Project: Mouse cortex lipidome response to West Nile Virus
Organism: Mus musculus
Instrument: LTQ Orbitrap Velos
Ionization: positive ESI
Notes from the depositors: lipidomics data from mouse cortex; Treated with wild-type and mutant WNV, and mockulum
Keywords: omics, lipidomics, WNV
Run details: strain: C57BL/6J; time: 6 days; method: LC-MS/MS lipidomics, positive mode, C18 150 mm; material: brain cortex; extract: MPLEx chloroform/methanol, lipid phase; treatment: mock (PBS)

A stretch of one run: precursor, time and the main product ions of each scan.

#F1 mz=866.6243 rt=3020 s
603.912 <0.054>
611.776 <0.033>
652.704 <0.056>
654.681 <0.046>
681.429 <0.360>
682.155 <0.050>
768.569 <0.076>
795.846 <0.036>
803.794 <0.085>
806.507 <0.074>
807.551 <0.102>
808.611 <1.000>
831.908 <0.050>
848.724 <0.223>

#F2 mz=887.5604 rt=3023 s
341.416 <0.044>
343.258 <0.083>
626.892 <0.076>
627.589 <1.000>
702.640 <0.302>
789.540 <0.044>
824.807 <0.094>
869.563 <0.123>

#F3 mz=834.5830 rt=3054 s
184.100 <0.591>
184.985 <0.470>
208.052 <0.109>
414.203 <0.040>
415.281 <0.146>
505.336 <0.307>
506.958 <0.131>
549.171 <0.107>
550.200 <0.160>
551.086 <0.111>
577.696 <0.178>
594.518 <0.093>
627.713 <0.231>
649.676 <1.000>
651.517 <0.101>
654.508 <0.103>
736.764 <0.521>
747.444 <0.125>
748.501 <0.114>
774.759 <0.143>

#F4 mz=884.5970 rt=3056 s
183.989 <0.894>
185.015 <0.229>
186.060 <0.061>
262.100 <0.135>
677.603 <0.030>
699.551 <1.000>
743.454 <0.035>
786.669 <0.108>
797.623 <0.051>
866.486 <0.078>

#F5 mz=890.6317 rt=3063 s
208.021 <0.170>
314.056 <0.122>
452.366 <0.106>
506.292 <0.109>
514.244 <0.108>
518.170 <0.126>
606.785 <0.229>
608.212 <0.125>
622.709 <0.106>
650.303 <0.215>
651.556 <0.142>
652.493 <0.113>
672.317 <1.000>
702.850 <0.124>
707.442 <0.784>
736.019 <0.130>
750.658 <0.121>
803.712 <0.141>
831.306 <0.933>
835.954 <0.140>
853.782 <0.108>
872.453 <0.791>

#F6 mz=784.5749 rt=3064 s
183.988 <1.000>
185.030 <0.439>
186.194 <0.082>
546.457 <0.039>
660.638 <0.051>
672.465 <0.041>
686.625 <0.099>
764.204 <0.039>

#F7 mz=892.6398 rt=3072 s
385.260 <0.109>
521.213 <0.031>
564.363 <0.153>
608.309 <0.137>
627.572 <0.045>
637.718 <0.041>
707.545 <0.193>
709.538 <0.094>
794.564 <0.092>
805.533 <0.154>
821.556 <0.030>
832.768 <0.073>
833.741 <0.282>
834.706 <1.000>
835.622 <0.032>
874.598 <0.188>

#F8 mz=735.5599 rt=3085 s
125.000 <0.069>
184.073 <1.000>
185.077 <0.296>
186.077 <0.218>

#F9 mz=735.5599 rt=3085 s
184.093 <1.000>
185.238 <0.606>
186.234 <0.186>
381.369 <0.057>
583.494 <0.072>
672.720 <0.052>
733.936 <0.036>

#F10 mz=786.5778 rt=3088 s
124.999 <0.031>
184.073 <1.000>
185.076 <0.404>
186.077 <0.421>
187.080 <0.083>

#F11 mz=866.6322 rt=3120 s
184.115 <1.000>
402.462 <0.080>
412.152 <0.059>
464.267 <0.051>
543.856 <0.326>
605.597 <0.209>
623.585 <0.099>
625.638 <0.188>
681.802 <0.155>
683.587 <0.046>
722.194 <0.190>
724.314 <0.163>
725.932 <0.224>
807.659 <0.201>
808.924 <0.503>
821.474 <0.224>
823.328 <0.073>
834.539 <0.060>

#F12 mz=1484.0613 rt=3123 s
676.618 <0.075>
720.539 <1.000>
721.551 <0.549>
759.527 <0.188>
762.745 <0.080>
774.924 <0.033>
1467.107 <0.037>

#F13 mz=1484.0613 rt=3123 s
720.603 <1.000>
721.540 <0.162>
722.586 <0.086>
724.724 <0.282>
735.648 <0.055>
737.806 <0.224>
758.659 <0.056>
760.100 <0.222>
760.701 <0.319>
761.530 <0.197>
762.838 <0.130>
764.859 <0.050>
777.587 <0.129>
1199.882 <0.122>

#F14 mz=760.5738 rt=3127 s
184.094 <1.000>
185.005 <0.318>
186.129 <0.126>
503.446 <0.062>
504.246 <0.060>

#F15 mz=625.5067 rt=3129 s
129.064 <0.105>
131.004 <0.108>
142.993 <0.131>
144.981 <0.119>
155.019 <0.115>
157.047 <0.128>
159.028 <0.113>
169.080 <0.113>
171.070 <0.117>
173.141 <0.115>
183.097 <0.138>
185.071 <0.133>
199.084 <0.115>
201.148 <0.117>
211.168 <0.104>
213.170 <0.128>
239.163 <0.201>
240.156 <0.205>
313.238 <0.774>
314.243 <1.000>
315.247 <0.440>
368.267 <0.175>

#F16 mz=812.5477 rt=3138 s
184.024 <0.663>
184.979 <0.277>
186.096 <0.214>
187.138 <0.062>
627.604 <0.586>
671.569 <0.788>
714.581 <0.423>
769.530 <1.000>
770.497 <0.034>

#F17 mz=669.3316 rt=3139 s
125.149 <0.082>
241.176 <0.129>
255.033 <0.103>
256.315 <0.116>
293.346 <0.176>
295.356 <0.188>
341.259 <0.234>
393.354 <0.191>
451.660 <0.156>
482.476 <0.088>
528.786 <0.251>
536.024 <0.160>
572.703 <0.083>
605.443 <0.161>
609.677 <0.404>
613.716 <0.252>
623.357 <0.084>
624.476 <0.676>
633.358 <0.094>
650.546 <0.311>
651.637 <0.459>
652.473 <1.000>

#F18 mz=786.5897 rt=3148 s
184.091 <0.713>
185.138 <0.326>
186.045 <0.075>
503.371 <0.050>
504.513 <0.073>
506.430 <0.038>
518.694 <0.118>
645.797 <0.935>
743.584 <1.000>

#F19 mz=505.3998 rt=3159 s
395.413 <0.077>
431.117 <0.119>
441.518 <0.102>
446.414 <0.104>
451.550 <1.000>
473.963 <0.230>
478.245 <0.289>
487.435 <0.531>

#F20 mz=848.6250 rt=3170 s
125.000 <0.052>
147.817 <0.047>
184.073 <0.744>
185.076 <0.064>
193.841 <0.048>
395.132 <0.202>
400.840 <0.053>
474.799 <0.043>
522.105 <0.041>
596.983 <0.056>
707.399 <1.000>
829.265 <0.050>

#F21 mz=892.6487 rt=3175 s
285.344 <0.040>
385.231 <0.110>
521.152 <0.054>
564.463 <0.182>
608.301 <0.075>
610.262 <0.033>
651.546 <0.082>
707.577 <0.239>
708.893 <0.089>
709.503 <1.000>
710.550 <0.091>
794.384 <0.075>
805.504 <0.156>
807.676 <0.049>
810.700 <0.031>
833.454 <0.656>
834.759 <0.049>
836.510 <0.031>
856.583 <0.043>
874.823 <0.093>

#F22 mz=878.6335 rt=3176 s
184.017 <0.068>
246.228 <0.046>
459.263 <0.038>
554.022 <0.043>
564.402 <0.034>
583.610 <0.046>
600.754 <0.060>
603.672 <0.123>
632.218 <0.061>
639.739 <0.084>
651.598 <0.085>
679.516 <0.080>
693.549 <0.082>
727.641 <0.039>
744.758 <0.049>
757.703 <0.041>
818.632 <0.087>
820.704 <0.062>
821.702 <0.130>
822.602 <1.000>
832.905 <0.039>
860.659 <0.228>

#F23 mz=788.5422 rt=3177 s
184.044 <0.331>
185.060 <0.071>
185.980 <0.098>
603.588 <1.000>
647.557 <0.152>
690.530 <0.132>
745.580 <0.169>
770.636 <0.034>

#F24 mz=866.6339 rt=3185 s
241.055 <0.072>
260.040 <0.059>
476.410 <0.066>
478.449 <0.209>
550.365 <0.247>
576.281 <0.061>
628.430 <0.096>
679.453 <0.120>
681.661 <0.125>
683.435 <0.370>
696.438 <0.079>
719.484 <0.083>
725.830 <1.000>
753.967 <0.093>
768.624 <0.095>
779.519 <0.169>
784.542 <0.174>
807.129 <0.565>
808.548 <0.214>
813.879 <0.139>
848.919 <0.198>
857.108 <0.113>

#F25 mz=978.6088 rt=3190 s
326.107 <0.104>
328.141 <0.213>
349.366 <0.146>
352.285 <0.154>
371.255 <0.149>
550.442 <0.130>
561.636 <0.169>
592.282 <0.150>
609.282 <0.135>
628.892 <0.089>
639.348 <0.095>
658.820 <0.124>
784.766 <1.000>
808.782 <0.111>
846.641 <0.093>
879.633 <0.180>
898.274 <0.164>
918.940 <0.281>
928.759 <0.098>
960.017 <0.371>
960.760 <0.453>
961.848 <0.104>

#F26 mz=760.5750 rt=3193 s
184.012 <1.000>
185.148 <0.315>
403.421 <0.049>
457.304 <0.052>
522.486 <0.033>
689.044 <0.031>
742.897 <0.064>

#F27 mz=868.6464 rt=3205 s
244.009 <0.166>
386.445 <0.140>
448.482 <0.131>
465.463 <0.103>
471.399 <0.103>
556.499 <0.102>
584.758 <0.127>
602.563 <0.149>
649.654 <0.342>
679.686 <0.135>
683.556 <0.328>
685.861 <0.182>
690.648 <0.132>
727.569 <1.000>
763.688 <0.133>
768.224 <0.281>
770.531 <0.437>
788.891 <0.121>
808.544 <0.289>
809.636 <0.717>
816.388 <0.101>
850.696 <0.302>

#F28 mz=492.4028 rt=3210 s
446.693 <0.093>
447.422 <1.000>

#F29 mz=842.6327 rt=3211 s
492.312 <0.050>
577.745 <0.039>
629.813 <0.031>
655.605 <0.143>
656.773 <0.122>
657.701 <1.000>
675.503 <0.041>
701.677 <0.461>
744.646 <0.055>
768.817 <0.032>
783.691 <0.110>
784.733 <0.074>
824.724 <0.133>

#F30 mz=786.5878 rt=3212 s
184.043 <1.000>
185.123 <0.211>
186.045 <0.088>
402.319 <0.043>
497.419 <0.036>
645.599 <0.095>
728.018 <0.037>
743.549 <0.188>
768.605 <0.030>

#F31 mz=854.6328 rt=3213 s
247.021 <0.407>
372.252 <0.486>
514.554 <0.139>
572.461 <0.400>
605.657 <0.548>
636.514 <0.613>
836.740 <1.000>

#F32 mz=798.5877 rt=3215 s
184.029 <1.000>
185.022 <0.254>
186.018 <0.116>

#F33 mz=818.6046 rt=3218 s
184.010 <1.000>
635.649 <0.108>
720.586 <0.031>
759.588 <0.625>

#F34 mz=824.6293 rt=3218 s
184.073 <1.000>
185.076 <0.150>
186.077 <0.049>
283.262 <0.034>
311.294 <0.039>

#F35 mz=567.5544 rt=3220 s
211.196 <0.133>
222.215 <0.033>
239.195 <0.044>
265.205 <0.037>
283.247 <0.039>
285.171 <0.037>
310.104 <0.042>
311.264 <0.031>
339.270 <0.047>
428.070 <0.063>
486.651 <0.061>
498.480 <0.045>
507.440 <0.036>
509.558 <1.000>
511.316 <0.267>
512.482 <0.049>
531.543 <0.052>
549.514 <0.456>
551.046 <0.077>

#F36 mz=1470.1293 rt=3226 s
734.697 <0.815>
735.613 <1.000>
736.595 <0.198>
748.634 <0.124>
749.623 <0.147>
750.611 <0.031>
917.680 <0.048>
918.667 <0.061>
1410.129 <0.044>

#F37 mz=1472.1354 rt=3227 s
125.000 <0.046>
184.073 <1.000>
185.077 <0.213>
186.077 <0.116>

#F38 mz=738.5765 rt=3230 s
125.000 <0.070>
184.073 <1.000>
185.077 <0.415>
186.077 <0.412>
187.081 <0.089>

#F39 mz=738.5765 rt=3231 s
184.007 <1.000>
185.055 <0.441>
186.079 <0.381>
187.048 <0.095>
499.503 <0.036>

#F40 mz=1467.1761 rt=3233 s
731.718 <0.507>
732.664 <0.466>
734.651 <0.516>
735.690 <0.638>
736.739 <0.304>
745.541 <0.062>
746.820 <0.144>
749.630 <0.041>
917.626 <0.679>
918.695 <1.000>
919.773 <0.349>
920.493 <0.054>
1407.094 <0.034>

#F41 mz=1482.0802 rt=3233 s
734.586 <1.000>
735.517 <0.517>
736.672 <0.080>
737.461 <0.037>
744.570 <0.034>
746.598 <0.498>
747.662 <0.394>
748.636 <0.457>
750.736 <0.038>
761.661 <0.126>
762.663 <0.031>
917.683 <0.053>
929.688 <0.038>
930.883 <0.043>
984.803 <0.039>
1113.042 <0.096>
1114.337 <0.435>
1206.489 <0.041>
1465.215 <0.038>

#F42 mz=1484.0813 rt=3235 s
694.742 <0.047>
734.664 <0.569>
735.644 <1.000>
736.693 <0.429>
748.736 <0.238>
749.672 <0.207>
750.705 <0.171>
753.708 <0.206>
754.779 <0.045>

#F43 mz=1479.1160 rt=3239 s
734.683 <0.446>
735.774 <0.041>
742.267 <0.046>
743.643 <0.073>
744.740 <1.000>
745.942 <0.170>
748.770 <0.183>
749.956 <0.050>
750.716 <0.034>
758.644 <0.114>
820.690 <0.059>
928.620 <0.100>
984.773 <0.076>
1112.112 <0.207>
1113.018 <0.087>

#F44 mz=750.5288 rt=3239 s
266.271 <0.046>
267.301 <0.048>
364.305 <0.734>
365.267 <1.000>
366.329 <0.426>
385.353 <0.177>
386.242 <0.271>
387.334 <0.318>
609.547 <0.040>
731.567 <0.077>
732.618 <0.354>

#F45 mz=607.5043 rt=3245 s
131.119 <0.092>
136.111 <0.105>
145.031 <0.055>
187.238 <0.186>
197.118 <0.096>
199.136 <0.062>
206.180 <0.107>
211.232 <0.053>
265.189 <0.085>
279.308 <1.000>
387.388 <0.323>
533.463 <0.406>
589.661 <0.282>

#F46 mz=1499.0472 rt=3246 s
734.650 <0.275>
735.703 <0.480>
736.668 <0.880>
737.682 <0.525>
738.666 <0.247>
748.700 <0.225>
749.625 <0.264>
750.649 <0.191>
751.791 <0.144>
752.723 <0.088>
760.696 <0.173>
761.676 <0.681>
762.735 <1.000>
763.700 <0.683>
764.757 <0.239>
768.716 <0.135>
775.653 <0.081>
776.751 <0.099>
777.793 <0.086>
951.714 <0.236>
1132.109 <0.126>
1439.106 <0.177>

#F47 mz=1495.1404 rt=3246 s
734.647 <1.000>
735.657 <0.285>
748.686 <0.142>
749.696 <0.052>
760.654 <0.981>
761.649 <0.404>
774.697 <0.172>
775.685 <0.063>
917.658 <0.063>
943.701 <0.070>
1435.276 <0.039>

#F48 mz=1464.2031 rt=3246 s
368.889 <0.072>
731.716 <1.000>
732.781 <0.543>
733.701 <0.206>
745.605 <0.034>
748.589 <0.054>
914.794 <0.237>
915.679 <0.525>
917.720 <0.199>
1279.256 <0.039>

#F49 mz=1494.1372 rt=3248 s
734.633 <0.876>
748.645 <0.133>
760.670 <1.000>
761.667 <0.042>
762.676 <0.031>
774.646 <0.143>
917.688 <0.058>
943.732 <0.072>
944.734 <0.041>
945.803 <0.043>
1435.208 <0.058>

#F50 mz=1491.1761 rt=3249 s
551.695 <0.045>
573.480 <0.038>
713.648 <0.077>
731.646 <0.467>
748.932 <0.048>
756.655 <0.172>
757.689 <0.129>
760.736 <0.564>
845.779 <0.044>
914.832 <0.042>
943.696 <1.000>

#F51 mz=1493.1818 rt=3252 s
731.663 <0.544>
732.668 <0.414>
733.751 <0.079>
746.854 <0.039>
760.645 <0.692>
761.684 <0.627>
762.797 <0.109>
774.733 <0.076>
775.712 <0.092>
943.705 <0.786>
944.730 <1.000>
945.816 <0.126>
1433.266 <0.061>

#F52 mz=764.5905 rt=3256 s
125.000 <0.037>
184.073 <1.000>
185.077 <0.423>
186.077 <0.439>
187.081 <0.102>

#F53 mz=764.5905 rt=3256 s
183.998 <1.000>
185.070 <0.472>
185.984 <0.480>
187.069 <0.105>
525.499 <0.054>
606.568 <0.052>
623.494 <0.310>
721.752 <0.068>

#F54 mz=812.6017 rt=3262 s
183.987 <1.000>
185.095 <0.123>
185.950 <0.061>
627.558 <0.080>
630.479 <0.031>
714.547 <0.125>
794.504 <0.143>

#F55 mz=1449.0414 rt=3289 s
361.370 <0.038>
364.291 <0.197>
365.270 <0.188>
484.437 <0.048>
583.639 <0.034>
584.674 <0.157>
724.620 <0.612>
725.678 <1.000>
726.672 <0.670>
750.507 <0.133>
947.812 <0.452>
948.917 <0.141>
1309.211 <0.068>

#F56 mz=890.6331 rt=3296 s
292.174 <0.054>
608.469 <0.035>
651.809 <0.159>
705.681 <0.200>
748.643 <0.032>
749.600 <0.102>
792.916 <0.041>
808.650 <1.000>
809.284 <0.060>
847.593 <0.267>
872.863 <0.191>

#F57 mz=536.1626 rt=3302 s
149.045 <0.533>
167.055 <0.156>
221.084 <0.115>
223.063 <0.103>
225.042 <0.042>
239.094 <0.060>
281.051 <0.668>
299.061 <1.000>
326.964 <0.036>
341.017 <0.079>
344.976 <0.234>
359.028 <0.159>
415.036 <0.449>

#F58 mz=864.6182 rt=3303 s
184.073 <1.000>
185.076 <0.226>
186.077 <0.078>
207.998 <0.073>
225.187 <0.038>
248.811 <0.050>
262.049 <0.185>
319.076 <0.043>
376.996 <0.041>
401.765 <0.051>
462.173 <0.048>
464.993 <0.046>
577.530 <0.049>
855.276 <0.053>

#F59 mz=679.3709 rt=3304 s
369.325 <1.000>
496.506 <0.504>
581.497 <0.149>
618.547 <0.683>
661.847 <0.746>

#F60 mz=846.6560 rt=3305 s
486.467 <0.069>
586.534 <0.119>
592.284 <0.064>
604.660 <0.525>
605.884 <0.083>
685.042 <0.079>
766.717 <1.000>
775.596 <0.167>
787.907 <0.069>
788.828 <0.051>
809.644 <0.094>
814.706 <0.032>
829.062 <0.087>

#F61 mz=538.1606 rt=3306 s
149.045 <0.887>
150.043 <0.125>
151.041 <0.220>
167.055 <0.220>
221.084 <0.139>
223.066 <0.109>
225.057 <0.083>
239.094 <0.077>
281.050 <0.607>
282.051 <0.255>
283.048 <0.680>
299.061 <0.819>
300.062 <0.422>
301.058 <1.000>
343.014 <0.108>
344.975 <0.136>
345.976 <0.098>
346.973 <0.313>
361.025 <0.189>
415.035 <0.102>
416.036 <0.117>
417.034 <0.778>

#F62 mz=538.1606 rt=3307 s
281.039 <0.082>
282.029 <0.044>
283.027 <0.113>
505.178 <0.359>
520.376 <0.057>
521.179 <1.000>

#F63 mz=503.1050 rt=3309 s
149.044 <1.000>
167.055 <0.275>
221.084 <0.164>
239.094 <0.083>
281.050 <0.448>
299.061 <0.639>
326.964 <0.074>
341.017 <0.074>
344.975 <0.460>
359.027 <0.157>
415.035 <0.175>
